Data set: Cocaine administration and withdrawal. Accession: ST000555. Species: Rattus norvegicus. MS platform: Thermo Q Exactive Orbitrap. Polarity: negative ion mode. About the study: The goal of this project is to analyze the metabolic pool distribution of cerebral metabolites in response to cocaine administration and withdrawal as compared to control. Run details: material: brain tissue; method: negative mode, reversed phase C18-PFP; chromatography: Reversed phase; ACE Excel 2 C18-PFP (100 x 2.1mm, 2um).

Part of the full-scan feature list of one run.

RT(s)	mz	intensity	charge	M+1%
185	559.6	1.1e4	-	-
185	656.4	8.1e3	1	43
185	988.8	7.8e3	1	84
186	739.4	1.2e4	1	38
186	494.2	5.4e3	-	-
186	677.4	7.4e3	-	-
186	592.9	6.7e3	1	60
186	794.7	6.4e3	-	-
187	777.8	1.2e4	-	-
187	750.0	9.9e3	1	66
187	892.1	7.4e3	-	-
187	896.5	6.8e3	1	84
187	312.2	6.7e3	-	-
187	950.5	5.8e3	-	-
187	432.3	5.3e3	-	-
187	484.2	3.7e4	-	-
187	754.0	3.2e4	1	34
187	619.4	2.8e4	1	42
187	996.8	2.7e4	1	81
187	627.9	2.5e4	-	-
187	752.0	2.3e4	-	-
187	629.8	2.3e4	-	-
187	773.7	2.2e4	1	65
187	775.8	2.1e4	1	69
187	753.2	1.9e4	-	-
187	630.7	1.5e4	1	30
187	756.0	1.5e4	1	43
187	787.6	1.5e4	1	60
187	229.2	1.5e4	1	15
187	414.2	1.1e4	1	39
187	789.9	1.0e4	1	50
187	791.8	9.5e3	-	-
187	468.6	8.2e3	-	-
187	300.2	7.2e3	-	-
187	385.2	7.1e3	-	-
187	497.5	6.7e3	-	-
187	473.5	6.4e3	-	-
187	627.2	6.4e3	-	-
187	797.4	6.4e3	-	-
187	463.1	6.1e3	-	-
187	525.0	5.9e3	-	-
187	951.6	5.9e3	-	-
187	600.3	5.8e3	1	60
187	866.4	5.5e3	-	-
187	871.0	5.5e3	-	-
187	358.2	5.4e3	-	-
188	998.7	3.6e4	1	45
188	802.6	1.6e4	-	-
188	225.1	1.4e4	-	-
188	793.9	1.0e4	-	-
188	793.1	9.9e3	-	-
188	789.2	9.4e3	-	-
188	632.9	9.0e3	-	-
188	472.0	7.9e3	-	-
188	766.5	6.9e3	-	-
188	354.2	6.6e3	-	-
188	882.4	6.2e3	-	-
188	469.1	6.1e3	-	-
188	854.0	6.0e3	1	77
188	961.6	5.7e3	-	-
188	401.3	5.6e3	-	-
188	361.2	5.6e3	-	-
188	795.0	1.0e4	1	50
188	328.0	9.9e3	-	-
188	792.8	8.4e3	-	-
188	527.0	8.1e3	-	-
188	700.9	6.6e3	-	-
188	526.0	6.3e3	-	-
188	326.0	8.3e3	-	-
188	959.6	7.6e3	-	-
188	327.1	5.5e3	-	-
189	994.7	1.8e4	-	-
189	858.6	1.6e4	-	-
189	846.2	8.8e3	-	-
189	409.7	6.3e3	-	-
189	872.1	5.8e3	-	-
189	458.2	5.3e3	-	-
190	936.3	6.8e3	1	56
190	223.1	6.7e3	-	-
191	605.1	9.9e3	-	-
191	337.2	8.0e3	-	-
191	431.3	1.2e4	-	-
191	882.8	5.9e3	-	-
192	908.3	7.0e3	-	-
192	880.0	9.8e3	-	-
192	943.6	5.9e3	-	-
193	321.2	6.2e3	1	36
193	975.2	6.2e3	-	-
193	827.3	5.4e3	1	43
193	988.7	1.1e4	1	29
193	285.1	7.9e3	-	-
193	826.6	6.7e3	-	-
193	286.1	5.5e3	-	-
193	974.4	5.5e3	-	-
194	488.3	8.7e3	-	-
194	867.3	7.3e3	-	-
194	772.5	9.7e3	-	-
194	376.1	8.8e3	1	31
194	939.2	6.0e3	-	-
194	930.5	5.3e3	-	-
195	951.9	6.2e3	-	-
195	735.7	5.7e3	-	-
195	319.9	9.2e3	-	-
195	458.2	7.8e3	-	-
196	552.3	5.8e3	-	-
196	366.2	5.3e3	-	-
196	675.1	2.0e4	1	36
196	359.2	1.1e4	-	-
196	914.4	7.8e3	-	-
196	391.2	6.4e3	1	33
196	742.1	5.7e3	-	-
196	697.1	5.6e3	1	52
197	932.2	7.2e3	-	-
197	812.6	6.7e3	-	-
197	844.6	5.9e3	-	-
197	801.9	1.3e4	1	22
197	931.6	9.5e3	-	-
197	390.3	9.5e3	-	-
197	811.7	7.0e3	-	-
197	823.2	5.3e3	1	48
198	197.0	9.5e3	-	-
198	943.1	9.1e3	-	-
198	341.2	7.0e3	-	-
198	912.4	6.1e3	1	48
198	322.3	8.5e3	-	-
198	270.1	8.4e3	1	26
198	858.1	7.1e3	1	35
199	333.2	7.1e3	1	32
199	243.2	1.2e4	-	-
200	476.2	1.3e4	1	35
200	784.5	7.0e3	-	-
200	240.1	6.0e3	-	-
200	959.7	5.6e3	-	-
200	862.2	1.3e4	1	26
200	987.1	7.3e3	-	-
200	951.5	6.1e3	-	-
200	942.8	5.9e3	-	-
201	405.2	8.1e3	1	35
201	350.2	2.2e4	1	21
201	304.1	1.4e4	1	23
201	493.3	6.4e3	-	-
201	372.2	6.3e3	-	-
201	995.2	5.4e3	-	-
202	867.7	7.1e3	-	-
202	868.6	6.9e3	-	-
202	896.7	8.0e3	1	34
202	201.1	6.8e3	-	-
202	552.8	5.6e3	-	-
203	460.2	3.0e4	1	22
203	190.1	2.5e4	1	18
203	929.7	1.4e4	1	78
203	292.1	1.1e4	1	13
203	213.1	1.0e4	-	-
203	667.0	8.1e3	1	39
203	431.2	1.9e4	1	30
203	930.3	5.7e3	-	-
203	797.3	5.3e3	-	-
204	322.3	1.3e4	-	-
204	633.4	6.1e3	-	-
204	997.9	5.5e3	-	-
204	946.2	2.0e4	1	50
204	931.8	1.6e4	-	-
204	605.1	1.5e4	1	33
204	967.2	1.1e4	-	-
204	488.2	9.2e3	-	-
204	977.4	6.6e3	1	91
205	932.5	1.9e4	-	-
205	966.1	1.1e4	-	-
205	943.1	9.3e3	-	-
205	815.2	8.0e3	-	-
205	968.6	6.8e3	1	37
205	954.1	6.6e3	-	-
205	887.3	7.9e3	-	-
205	393.1	6.0e3	-	-
206	281.2	1.4e4	1	24
206	752.4	9.3e3	-	-
206	753.4	7.9e3	-	-
206	819.0	7.7e3	-	-
206	763.5	5.8e3	-	-
206	324.2	1.4e4	1	27
207	996.1	2.8e4	-	-
207	774.0	1.6e4	-	-
207	809.6	9.8e3	-	-
207	939.8	8.6e3	-	-
207	902.4	7.9e3	1	29
207	872.6	1.6e4	-	-
207	634.6	1.5e4	-	-
207	993.4	1.3e4	-	-
207	947.5	1.0e4	1	55
207	982.5	1.0e4	1	56
207	866.5	7.0e3	1	57
207	905.9	6.8e3	1	61
207	979.3	6.8e3	1	83
207	419.3	5.5e3	1	44
208	861.5	3.6e4	1	50
208	596.5	2.6e4	1	39
208	937.4	2.1e4	1	34
208	906.2	1.3e4	-	-
208	872.3	1.1e4	-	-
208	381.3	1.1e4	1	37
